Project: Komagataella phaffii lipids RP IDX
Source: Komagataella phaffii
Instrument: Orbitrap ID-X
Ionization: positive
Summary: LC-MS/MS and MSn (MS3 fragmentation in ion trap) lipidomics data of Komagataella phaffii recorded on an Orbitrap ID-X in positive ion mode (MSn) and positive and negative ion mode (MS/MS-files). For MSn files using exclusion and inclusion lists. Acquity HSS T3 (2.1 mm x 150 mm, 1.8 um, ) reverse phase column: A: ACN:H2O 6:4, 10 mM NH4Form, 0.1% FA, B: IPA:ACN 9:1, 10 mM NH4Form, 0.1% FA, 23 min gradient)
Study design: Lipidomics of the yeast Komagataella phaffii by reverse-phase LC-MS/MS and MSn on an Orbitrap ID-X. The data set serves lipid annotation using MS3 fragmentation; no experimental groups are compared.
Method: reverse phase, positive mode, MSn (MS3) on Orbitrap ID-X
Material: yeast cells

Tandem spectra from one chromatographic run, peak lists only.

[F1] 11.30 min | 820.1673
223.008;20 | 225.093;24 | 296.989;19 | 299.035;27 | 344.866;34 | 355.049;60 | 372.145;28 | 400.940;90 | 414.951;27 | 415.298;29 | 419.134;41 | 474.998;37 | 489.138;100 | 489.457;18 | 563.214;32 | 623.188;19 | 760.542;18 | 761.486;20

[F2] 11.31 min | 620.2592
131.060;16 | 159.107;24 | 223.040;72 | 277.129;13 | 283.068;36 | 284.907;17 | 289.193;19 | 290.992;31 | 299.113;30 | 341.172;14 | 359.019;12 | 365.177;28 | 366.758;16 | 423.237;69 | 439.200;100 | 497.211;28 | 513.425;33 | 525.144;11

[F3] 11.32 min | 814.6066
95.133;3 | 97.078;3 | 149.102;2 | 152.914;2 | 170.047;17 | 184.088;3 | 193.218;3 | 247.121;3 | 289.238;3 | 469.702;2 | 474.794;2 | 601.524;100 | 601.976;9 | 602.286;8 | 602.954;2 | 743.547;6 | 770.580;4 | 796.396;3

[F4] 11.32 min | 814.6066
463.239;1 | 532.298;22 | 533.357;3 | 534.341;6 | 535.349;1 | 743.396;4 | 769.206;1 | 769.788;2 | 770.611;100 | 771.633;3

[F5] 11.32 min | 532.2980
72.086;100 | 72.968;11 | 174.067;42 | 253.950;90 | 461.657;9 | 462.942;22

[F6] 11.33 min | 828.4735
148.950;2 | 167.896;1 | 183.816;2 | 184.131;20 | 280.206;2 | 359.256;1 | 439.287;2 | 480.179;1 | 504.153;2 | 601.623;8 | 602.803;1 | 741.437;3 | 760.546;100 | 761.076;6 | 761.400;1 | 761.733;7 | 784.666;15 | 785.400;1

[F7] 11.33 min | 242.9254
83.033;5 | 101.998;6 | 106.950;100 | 112.882;6 | 115.041;8 | 131.894;11 | 151.064;14 | 156.807;12 | 158.908;8 | 177.828;13 | 180.143;6 | 182.998;8 | 189.855;8 | 201.145;8 | 215.247;13 | 219.981;13 | 225.251;15

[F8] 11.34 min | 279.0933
99.015;1 | 148.969;18 | 164.864;3 | 167.065;2 | 175.196;1 | 176.910;1 | 194.966;2 | 200.877;5 | 202.974;2 | 219.068;8 | 222.812;5 | 223.130;7 | 224.148;1 | 232.914;4 | 237.170;4 | 251.003;12 | 261.246;2 | 279.091;100

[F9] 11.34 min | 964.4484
167.904;7 | 259.927;7 | 284.992;3 | 301.138;3 | 345.009;3 | 382.412;3 | 429.181;3 | 434.821;3 | 489.057;8 | 670.712;7 | 714.529;7 | 741.707;11 | 760.413;91 | 760.725;100 | 761.255;4 | 761.557;14 | 761.930;3 | 828.722;5

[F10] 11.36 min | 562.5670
83.022;2 | 91.125;2 | 93.077;2 | 94.009;5 | 105.130;3 | 133.070;1 | 146.081;2 | 220.125;2 | 232.979;3 | 237.173;2 | 250.270;13 | 261.916;3 | 262.227;100 | 262.745;3 | 280.313;21 | 514.858;2

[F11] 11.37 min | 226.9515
85.053;9 | 91.005;100 | 102.948;3 | 121.118;1 | 125.962;5 | 144.937;3 | 151.144;1 | 158.947;15 | 162.985;1 | 208.994;2

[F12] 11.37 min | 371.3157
71.029;10 | 73.053;4 | 88.979;3 | 90.974;6 | 101.078;24 | 111.075;37 | 129.043;100 | 132.961;3 | 147.096;91 | 176.996;4 | 193.235;2 | 228.043;4 | 259.030;5 | 284.785;2 | 330.337;2 | 354.877;7 | 355.220;14 | 355.717;2

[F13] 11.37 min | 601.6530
78.991;18 | 81.073;96 | 83.067;50 | 85.001;8 | 93.011;34 | 95.082;100 | 107.084;31 | 109.095;46 | 111.076;19 | 121.117;39 | 123.141;31 | 133.085;10 | 135.094;33 | 137.097;9 | 147.026;7 | 149.112;12 | 161.055;8 | 163.151;10

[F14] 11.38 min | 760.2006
184.040;13 | 185.052;2 | 223.089;19 | 225.108;7 | 281.039;11 | 285.028;22 | 297.049;5 | 299.049;18 | 355.048;100 | 355.698;3 | 356.072;2 | 358.980;6 | 371.156;58 | 371.884;2 | 373.002;2 | 429.142;18 | 445.319;2 | 575.522;5

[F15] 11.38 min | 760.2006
222.998;3 | 250.942;15 | 266.958;32 | 268.924;4 | 281.058;7 | 285.012;4 | 341.034;15 | 355.073;91 | 355.769;5 | 371.120;100 | 429.080;27 | 439.186;5 | 445.133;10 | 504.284;9 | 575.583;8 | 653.219;4 | 717.536;5 | 743.448;5

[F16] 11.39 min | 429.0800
73.082;100 | 91.029;2 | 147.121;22 | 149.040;43 | 207.033;4 | 208.954;1 | 225.051;7 | 324.919;42 | 341.024;36 | 341.356;3 | 341.815;4 | 342.695;1 | 342.996;2 | 343.311;2 | 358.831;12 | 359.179;2 | 362.822;2 | 370.931;2

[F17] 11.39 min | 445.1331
73.065;100 | 91.117;6 | 147.017;13 | 149.004;27 | 207.028;11 | 225.085;21 | 280.936;5 | 324.816;21 | 325.274;8 | 340.777;26 | 341.133;14 | 358.654;4

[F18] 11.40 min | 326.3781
99.039;8 | 175.070;8 | 177.191;6 | 183.092;54 | 186.113;100 | 187.037;17 | 191.059;7 | 214.849;9 | 215.183;7 | 228.977;7 | 251.018;15 | 266.128;12 | 280.183;18 | 280.894;6 | 284.216;5 | 291.205;7 | 308.335;21 | 309.260;84

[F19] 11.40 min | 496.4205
89.125;27 | 108.923;3 | 133.026;44 | 176.997;10 | 190.912;3 | 217.076;3 | 246.874;4 | 271.044;7 | 279.096;4 | 282.917;3 | 283.219;100 | 284.135;7 | 293.069;4 | 375.322;12 | 412.297;3 | 433.723;2 | 471.494;2 | 479.424;26

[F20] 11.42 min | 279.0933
56.966;10 | 129.024;17 | 148.982;60 | 155.152;11 | 164.794;17 | 167.086;35 | 173.100;19 | 177.043;10 | 195.161;37 | 200.930;14 | 205.208;8 | 219.116;100 | 223.128;98 | 232.875;24 | 243.290;27 | 250.847;18 | 251.155;9 | 261.047;12

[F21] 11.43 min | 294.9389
90.989;100 | 96.952;3 | 159.051;76 | 171.011;19 | 171.904;9 | 211.992;5 | 217.062;3 | 222.251;11 | 227.126;16 | 230.780;3 | 235.298;5 | 248.977;7 | 267.200;3

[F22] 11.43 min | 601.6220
79.025;20 | 81.044;83 | 83.077;53 | 93.094;43 | 95.119;100 | 97.105;34 | 105.083;8 | 107.087;26 | 109.107;50 | 121.129;42 | 133.054;16 | 135.122;33 | 137.119;11 | 147.077;7 | 149.134;11 | 153.071;10 | 161.135;10 | 163.054;11

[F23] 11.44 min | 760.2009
184.056;12 | 185.009;3 | 223.033;18 | 225.068;4 | 269.007;3 | 281.076;10 | 285.005;17 | 297.147;8 | 298.993;15 | 340.997;4 | 354.702;3 | 355.079;100 | 355.933;3 | 358.910;5 | 371.158;57 | 429.109;20 | 445.052;4 | 575.528;2

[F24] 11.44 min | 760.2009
222.962;4 | 250.984;17 | 267.031;31 | 268.951;4 | 281.044;6 | 285.017;6 | 324.985;3 | 341.013;17 | 355.050;100 | 355.869;3 | 370.653;3 | 371.114;100 | 371.798;4 | 429.154;35 | 445.166;13 | 575.573;9 | 653.054;3 | 743.546;7

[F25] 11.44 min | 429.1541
73.037;86 | 74.099;5 | 90.931;5 | 147.003;24 | 148.991;39 | 150.081;2 | 206.937;2 | 224.871;9 | 225.921;2 | 324.987;25 | 325.887;9 | 341.053;100 | 341.822;4 | 358.927;25 | 359.262;3 | 360.009;3

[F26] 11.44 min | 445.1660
72.995;100 | 90.864;4 | 146.920;11 | 148.833;19 | 209.179;8 | 223.061;4 | 250.952;4 | 266.708;5 | 285.161;8 | 325.091;10 | 340.983;28 | 358.376;8

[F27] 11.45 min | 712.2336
148.855;17 | 222.986;18 | 281.184;11 | 284.736;14 | 285.040;15 | 298.983;46 | 304.858;5 | 329.342;6 | 341.199;9 | 354.812;12 | 355.148;100 | 356.060;11 | 359.013;11 | 371.074;34 | 371.650;6 | 373.110;11 | 429.139;39 | 444.916;14

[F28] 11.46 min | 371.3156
63.903;2 | 70.995;12 | 87.092;2 | 90.999;4 | 101.064;26 | 111.017;49 | 129.022;100 | 133.141;2 | 147.021;70 | 175.895;3 | 235.826;2 | 259.216;4 | 268.209;9 | 284.808;3 | 285.180;4 | 328.953;3 | 331.071;2 | 355.137;2

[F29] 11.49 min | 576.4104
146.892;11 | 159.038;20 | 191.187;7 | 227.200;15 | 227.877;9 | 231.064;14 | 245.032;9 | 259.228;8 | 273.263;9 | 305.055;21 | 321.138;15 | 355.989;12 | 395.366;15 | 447.251;36 | 471.309;8 | 531.341;17 | 559.280;100 | 559.813;27

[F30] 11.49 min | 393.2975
83.090;5 | 91.110;5 | 133.051;13 | 195.028;100 | 200.248;4 | 317.367;4 | 334.206;11 | 353.386;7 | 377.283;14

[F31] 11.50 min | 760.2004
184.072;20 | 185.103;3 | 223.003;32 | 224.931;12 | 266.991;5 | 281.055;25 | 284.980;24 | 297.119;17 | 299.040;39 | 341.026;6 | 354.662;3 | 355.080;100 | 355.681;5 | 359.042;7 | 370.660;4 | 371.083;74 | 429.205;31 | 575.592;9

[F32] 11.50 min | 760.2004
222.962;5 | 250.868;12 | 266.933;26 | 268.911;4 | 281.069;9 | 284.983;5 | 341.041;14 | 355.042;100 | 371.088;98 | 415.076;4 | 429.107;36 | 445.050;5 | 504.235;4 | 575.580;16 | 579.134;5 | 637.014;3 | 653.145;7 | 743.546;7

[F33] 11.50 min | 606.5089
92.998;11 | 109.114;9 | 135.068;7 | 261.155;5 | 263.048;9 | 309.281;16 | 311.365;100 | 311.838;6 | 319.106;6 | 321.258;8 | 335.231;58 | 337.346;41 | 370.736;5 | 478.847;8 | 497.369;9 | 571.551;90 | 589.524;42 | 606.505;13

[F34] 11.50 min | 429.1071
73.083;100 | 75.055;2 | 91.102;6 | 147.120;17 | 148.979;27 | 207.096;9 | 224.986;7 | 324.943;41 | 326.026;4 | 340.988;54 | 342.126;5 | 358.297;2 | 382.000;3 | 404.878;2

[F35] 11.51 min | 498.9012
91.057;17 | 105.139;3 | 145.155;2 | 158.961;40 | 226.960;100 | 227.803;1 | 239.090;1 | 259.223;1 | 269.059;3 | 294.950;10 | 304.917;2 | 315.260;1 | 327.006;1 | 362.912;8 | 363.293;3 | 454.281;2 | 463.497;4 | 481.459;1

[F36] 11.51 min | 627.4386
151.854;36 | 218.942;79 | 274.890;34 | 281.204;55 | 299.244;90 | 354.766;56 | 355.973;38 | 378.257;38 | 380.261;51 | 446.029;100 | 495.440;74 | 582.646;58

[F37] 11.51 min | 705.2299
223.155;21 | 287.057;20 | 289.109;19 | 299.227;24 | 300.141;28 | 356.121;20 | 357.058;27 | 358.071;100 | 359.069;25 | 359.914;37 | 360.777;21 | 373.242;35 | 373.914;23 | 374.224;18 | 375.133;19 | 376.132;43 | 431.969;32 | 450.083;17

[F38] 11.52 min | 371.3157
71.047;18 | 73.032;4 | 83.045;2 | 89.032;3 | 91.055;4 | 101.051;21 | 111.042;34 | 129.083;100 | 133.177;2 | 147.015;84 | 222.830;2 | 227.026;3 | 268.319;3 | 268.851;2 | 285.131;14 | 298.712;2 | 312.240;2 | 355.095;12

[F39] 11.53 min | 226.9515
84.927;11 | 90.952;100 | 102.965;3 | 125.970;6 | 145.012;1 | 158.902;14 | 209.098;2

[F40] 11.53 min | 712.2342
117.001;6 | 222.932;17 | 227.031;12 | 265.150;6 | 284.903;24 | 296.997;5 | 299.127;16 | 355.119;100 | 359.138;6 | 360.054;7 | 367.160;8 | 370.894;6 | 373.070;6 | 429.084;34 | 440.730;7 | 480.085;5 | 571.386;5 | 680.337;5

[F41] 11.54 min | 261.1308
71.031;50 | 142.003;100 | 160.876;22 | 178.059;52 | 186.068;47

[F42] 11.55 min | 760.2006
148.980;2 | 184.017;5 | 223.109;30 | 225.088;6 | 266.850;3 | 281.051;21 | 285.043;24 | 297.174;9 | 298.676;4 | 299.059;26 | 340.902;4 | 355.079;100 | 355.778;4 | 358.996;6 | 371.115;62 | 371.688;3 | 429.105;28 | 575.513;4

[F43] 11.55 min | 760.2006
222.985;3 | 250.969;15 | 266.979;36 | 268.956;4 | 281.074;8 | 284.996;5 | 324.959;3 | 341.031;13 | 355.122;100 | 371.090;98 | 371.853;2 | 415.066;2 | 429.118;33 | 445.145;9 | 447.159;2 | 575.524;7 | 653.108;6 | 743.438;3

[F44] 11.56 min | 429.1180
72.979;100 | 74.026;1 | 91.037;3 | 147.087;19 | 148.067;1 | 149.007;36 | 167.189;2 | 207.040;7 | 224.965;5 | 281.085;1 | 282.177;2 | 324.951;23 | 325.891;10 | 340.989;59 | 341.972;2 | 343.006;3 | 358.856;12 | 383.192;1

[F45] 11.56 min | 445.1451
73.063;100 | 91.039;9 | 146.953;11 | 149.024;37 | 223.160;5 | 225.115;15 | 267.157;17 | 324.860;6 | 340.959;68 | 341.272;5 | 359.020;31

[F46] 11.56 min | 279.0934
57.062;7 | 59.029;17 | 80.981;7 | 90.998;4 | 128.852;4 | 148.912;100 | 164.887;7 | 167.197;15 | 194.998;21 | 201.157;19 | 218.994;38 | 223.106;79 | 232.897;26 | 235.036;6 | 251.000;53 | 261.036;12

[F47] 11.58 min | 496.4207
89.063;25 | 131.099;10 | 133.015;35 | 165.196;3 | 177.084;4 | 197.056;3 | 221.016;6 | 239.107;4 | 283.273;100 | 290.899;7 | 292.784;10 | 300.913;5 | 311.134;4 | 360.790;4 | 375.119;3 | 401.049;4 | 454.425;6 | 479.433;51

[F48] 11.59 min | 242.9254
85.072;18 | 98.972;16 | 102.031;19 | 106.905;100 | 113.994;34 | 123.166;12 | 133.029;13 | 140.083;12 | 156.195;11 | 158.808;19 | 165.066;11 | 177.916;98 | 182.999;43 | 198.056;11 | 200.916;47 | 206.815;12 | 215.040;39 | 226.074;15

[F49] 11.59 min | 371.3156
70.907;4 | 73.047;7 | 80.087;2 | 101.026;13 | 108.148;2 | 111.004;44 | 129.029;100 | 147.082;31 | 177.010;3 | 234.811;2 | 241.220;7 | 259.208;3 | 268.079;4 | 275.030;2 | 284.965;5 | 285.785;4 | 354.759;6 | 355.146;15

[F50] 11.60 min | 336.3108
70.906;19 | 89.118;33 | 133.097;32 | 151.050;100 | 159.022;12 | 191.234;6 | 250.759;5 | 254.083;7 | 277.105;6 | 284.272;5 | 319.271;5

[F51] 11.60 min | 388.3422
89.078;35 | 90.067;7 | 100.957;19 | 111.029;18 | 129.042;68 | 133.079;100 | 146.892;7 | 170.946;7 | 175.081;6 | 177.028;31 | 220.967;5 | 229.274;7 | 235.269;10 | 299.212;9 | 327.266;23 | 334.854;8 | 371.120;18 | 371.460;45

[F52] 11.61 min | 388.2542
71.067;9 | 89.103;35 | 111.082;38 | 129.091;68 | 133.061;55 | 147.152;96 | 171.061;4 | 177.151;24 | 195.073;5 | 205.166;4 | 259.174;17 | 301.309;4 | 319.806;5 | 352.792;6 | 353.186;5 | 359.939;5 | 371.274;100 | 372.288;7

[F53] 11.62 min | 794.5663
122.892;14 | 233.766;11 | 255.834;15 | 394.381;10 | 465.073;11 | 506.321;14 | 577.422;36 | 590.728;19 | 591.073;28 | 611.453;36 | 611.884;18 | 612.540;13 | 680.889;16 | 735.638;100 | 782.733;21

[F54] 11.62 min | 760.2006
184.080;13 | 223.043;22 | 225.156;7 | 268.885;3 | 281.112;26 | 285.068;16 | 297.032;10 | 298.799;15 | 299.153;11 | 340.961;4 | 355.068;100 | 355.738;5 | 359.008;9 | 371.131;71 | 414.993;3 | 429.119;25 | 445.080;5 | 575.523;6

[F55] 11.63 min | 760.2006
222.945;4 | 250.927;13 | 266.943;32 | 268.991;4 | 280.986;11 | 285.009;3 | 297.050;2 | 325.001;3 | 341.068;18 | 354.660;2 | 355.083;98 | 371.137;100 | 371.933;3 | 429.144;33 | 445.094;11 | 575.558;13 | 653.214;4 | 743.470;9

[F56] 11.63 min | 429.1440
73.004;100 | 74.026;2 | 91.868;2 | 146.977;19 | 149.014;48 | 150.082;1 | 224.988;10 | 324.994;31 | 325.814;4 | 341.002;47 | 342.010;3 | 342.365;2 | 344.241;4 | 359.096;5 | 359.928;2

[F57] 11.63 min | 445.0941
73.035;100 | 147.006;44 | 148.991;47 | 207.035;4 | 222.877;9 | 285.108;6 | 324.983;33 | 325.788;7 | 340.879;17 | 341.195;3 | 358.966;12

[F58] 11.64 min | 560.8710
90.879;5 | 220.747;20 | 221.140;16 | 243.072;8 | 269.102;7 | 288.941;100 | 356.766;13 | 394.853;5 | 425.237;12 | 455.259;8 | 515.355;8

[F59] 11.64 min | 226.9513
84.960;10 | 91.029;100 | 125.989;9 | 158.930;16 | 167.083;2

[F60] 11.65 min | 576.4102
88.888;38 | 120.970;31 | 132.983;68 | 168.806;19 | 175.097;14 | 209.061;21 | 227.022;53 | 254.889;16 | 277.168;20 | 279.195;31 | 304.962;100 | 321.238;18 | 357.067;24 | 372.295;34 | 387.887;27 | 447.203;66 | 508.777;33 | 559.364;54

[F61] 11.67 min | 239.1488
81.013;24 | 89.066;100 | 105.043;17 | 132.988;89 | 157.016;17 | 158.959;27 | 163.007;35 | 192.055;15 | 195.092;20 | 203.848;15 | 221.044;14

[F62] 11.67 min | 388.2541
89.067;38 | 101.072;39 | 110.946;61 | 129.033;100 | 131.036;6 | 132.995;14 | 147.086;82 | 177.166;18 | 231.215;9 | 241.112;8 | 259.075;18 | 275.818;5 | 284.299;13 | 296.287;6 | 326.999;5 | 328.159;6 | 332.054;12 | 371.099;42

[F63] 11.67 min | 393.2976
70.942;6 | 85.078;6 | 89.051;12 | 117.148;6 | 122.944;6 | 133.114;60 | 177.002;13 | 195.200;100 | 227.030;10 | 239.020;4 | 242.874;7 | 258.267;6 | 281.012;7 | 349.026;5 | 377.231;39

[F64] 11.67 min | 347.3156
70.991;49 | 80.873;56 | 84.987;100 | 101.046;66 | 111.068;65 | 150.842;42 | 184.992;32 | 271.319;42 | 300.800;46

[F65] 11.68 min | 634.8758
90.878;5 | 148.994;1 | 158.933;20 | 227.031;100 | 265.300;1 | 294.797;2 | 295.235;2 | 354.376;4 | 361.800;2 | 362.921;23 | 430.774;13 | 431.089;7 | 499.013;4

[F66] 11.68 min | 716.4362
88.988;18 | 104.984;20 | 118.878;5 | 132.947;6 | 239.027;10 | 251.295;12 | 263.034;11 | 331.034;6 | 358.986;6 | 393.113;5 | 426.822;6 | 444.907;3 | 575.531;100 | 576.246;13 | 601.350;7

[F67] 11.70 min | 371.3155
71.059;17 | 72.969;3 | 101.023;21 | 111.001;40 | 129.023;100 | 147.023;55 | 147.926;2 | 207.186;2 | 241.121;2 | 258.999;3 | 284.751;1 | 354.081;2 | 355.335;3

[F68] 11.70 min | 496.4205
84.882;4 | 88.998;12 | 98.900;5 | 105.118;13 | 117.065;4 | 121.009;2 | 133.138;26 | 177.171;12 | 223.140;6 | 224.934;6 | 232.889;3 | 271.122;9 | 283.182;100 | 286.911;6 | 325.141;3 | 359.893;4 | 375.380;25 | 479.331;11

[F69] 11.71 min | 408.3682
85.028;15 | 89.043;29 | 97.077;9 | 105.082;15 | 133.127;15 | 150.964;9 | 182.941;6 | 195.099;100 | 204.848;15 | 223.214;13 | 226.745;9 | 250.230;8 | 272.986;6 | 302.066;11 | 363.432;7 | 367.230;7 | 391.330;50 | 392.183;13

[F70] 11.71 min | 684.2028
133.057;25 | 148.982;10 | 221.165;24 | 225.050;27 | 239.066;16 | 251.773;9 | 275.769;9 | 295.127;14 | 343.931;9 | 355.112;47 | 358.931;22 | 359.295;8 | 370.128;12 | 385.071;10 | 419.027;16 | 429.173;100 | 639.451;11 | 667.429;14

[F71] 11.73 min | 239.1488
89.004;100 | 90.920;10 | 99.039;5 | 128.924;6 | 130.033;7 | 133.064;10 | 147.109;6 | 193.225;5 | 220.907;8

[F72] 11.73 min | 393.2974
89.005;21 | 106.928;13 | 122.962;7 | 132.942;14 | 151.162;5 | 191.028;17 | 195.105;100 | 216.876;5 | 352.226;7 | 377.364;21

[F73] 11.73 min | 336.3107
89.033;10 | 132.927;21 | 151.099;100 | 177.088;5 | 200.915;6 | 236.994;4 | 275.751;6 | 301.094;7

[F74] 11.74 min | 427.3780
100.981;12 | 128.918;30 | 140.054;8 | 148.902;9 | 156.006;15 | 163.826;7 | 179.182;14 | 201.886;10 | 203.110;100 | 206.949;13 | 216.252;13 | 269.095;10 | 324.077;17 | 367.405;15 | 391.367;13
